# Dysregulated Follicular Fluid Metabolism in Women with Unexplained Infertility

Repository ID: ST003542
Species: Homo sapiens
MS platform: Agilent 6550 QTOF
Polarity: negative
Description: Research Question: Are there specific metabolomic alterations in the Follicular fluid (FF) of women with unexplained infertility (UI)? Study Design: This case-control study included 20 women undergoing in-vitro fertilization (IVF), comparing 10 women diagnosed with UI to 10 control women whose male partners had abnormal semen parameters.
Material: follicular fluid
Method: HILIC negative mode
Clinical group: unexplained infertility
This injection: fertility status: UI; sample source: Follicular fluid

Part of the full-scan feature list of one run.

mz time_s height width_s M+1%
371.108 80 2.1e4 23 20
343.112 80 1.8e4 16 -
323.089 80 1.5e4 16 -
437.225 80 1.5e4 19 -
567.266 80 1.3e4 16 -
591.182 80 1.3e4 20 32
561.149 80 1.3e4 19 -
271.093 80 1.2e4 33 -
453.219 80 1.2e4 34 25
359.108 80 1.2e4 25 -
389.119 80 1.1e4 20 -
345.089 80 1.1e4 36 -
521.174 80 9.7e3 16 -
315.084 80 9.2e3 16 -
481.124 80 8.7e3 19 -
361.161 80 8.4e3 16 -
299.052 80 8.4e3 17 -
767.235 80 8.2e3 16 -
495.157 80 7.7e3 16 -
152.033 80 6.9e3 20 -
567.180 80 6.8e3 17 -
347.107 80 6.8e3 16 -
237.073 80 6.6e3 20 -
221.042 80 6.5e3 13 -
167.032 80 6.4e3 26 -
193.048 80 6.4e3 40 -
297.073 80 5.9e3 23 -
765.224 80 5.9e3 19 -
565.170 80 5.0e3 22 -
269.042 84 7.4e4 17 13
211.058 84 6.2e4 13 12
605.173 84 5.8e4 17 31
748.510 84 1.9e4 22 41
569.195 84 1.5e4 22 32
313.104 84 9.7e3 25 -
487.300 84 9.4e3 45 25
783.234 84 8.9e3 22 41
785.245 84 7.8e3 22 -
581.160 84 6.1e3 26 -
511.154 84 5.3e3 22 -
